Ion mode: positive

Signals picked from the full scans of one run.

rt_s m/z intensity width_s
643 100.509 3.2e1 18
643 102.129 7.1e0 3
643 101.506 6.4e0 8
643 236.945 6.1e0 5
643 449.824 2.0e0 5
644 139.986 3.1e1 7
644 184.985 2.8e1 8
644 140.990 2.0e1 4
644 113.012 1.4e1 4
644 117.960 1.1e1 5
644 109.024 4.1e0 6
645 241.889 3.2e1 17
645 146.980 1.0e1 2
645 140.996 2.4e1 9
645 520.265 1.1e1 4
645 142.994 1.0e1 6
645 125.966 6.1e0 3
645 617.245 4.1e0 3
646 694.391 1.1e1 4
647 163.987 6.1e0 3
647 452.232 3.0e0 4
648 353.278 2.4e1 3
648 367.146 6.1e0 4
648 492.290 5.1e0 3
649 111.523 2.6e1 12
649 100.016 1.1e1 10
649 101.507 5.1e0 4
649 153.988 1.3e1 5
649 101.072 9.1e0 4
650 243.888 1.6e1 8
650 130.009 1.0e1 5
650 172.000 8.1e0 4
650 109.525 4.1e0 3
651 143.958 2.7e1 8
651 141.000 1.4e1 3
652 184.982 3.4e1 3
652 113.201 2.0e0 4
653 182.985 2.5e1 10
653 158.004 1.6e1 4
653 110.525 4.1e0 4
654 430.905 4.1e0 3
654 161.980 3.0e0 4
654 139.468 3.0e0 4
654 111.984 2.1e1 15
655 184.987 3.2e1 10
655 115.966 3.0e1 14
655 113.017 1.4e1 6
655 142.992 1.4e1 5
655 127.968 5.1e0 4
655 775.462 3.0e0 4
656 140.960 1.2e1 5
656 488.259 5.1e0 4
656 421.176 3.0e0 5
656 111.891 2.0e0 8
656 100.960 2.0e0 4
657 128.950 2.8e1 3
657 143.042 4.1e0 7
657 148.958 3.0e0 3
657 176.974 5.1e0 7
657 109.019 3.0e0 4
658 334.243 1.9e1 5
658 171.994 1.1e1 7
658 505.248 2.5e1 6
658 143.962 2.4e1 5
658 117.936 8.1e0 6
659 101.012 5.1e0 5
659 300.988 4.1e0 5
659 649.195 4.1e0 3
659 153.006 3.0e0 4
660 244.890 5.1e0 4
660 163.990 6.1e0 4
661 117.960 1.1e1 10
661 241.891 3.2e1 5
661 487.252 1.2e1 9
662 113.015 2.4e1 15
662 101.008 8.1e0 4
662 199.991 5.1e0 4
662 125.959 4.1e0 5
662 111.982 1.9e1 7
662 303.888 9.1e0 6
663 112.518 2.1e1 6
663 243.882 1.7e1 6
663 138.975 7.3e0 5
663 367.384 3.0e0 4
663 115.963 2.0e1 7
663 130.010 1.0e1 3
663 114.017 6.1e0 8
663 284.921 6.1e0 6
664 110.518 6.0e0 6
664 127.966 4.1e0 7
664 102.513 4.1e0 5
665 169.977 1.5e1 5
665 125.959 4.1e0 5
665 480.290 6.0e0 3
665 387.820 2.0e0 6
666 140.999 2.5e1 4
666 535.234 3.0e0 3
666 143.960 2.8e1 9
667 169.982 1.4e1 3
667 223.990 1.3e1 5
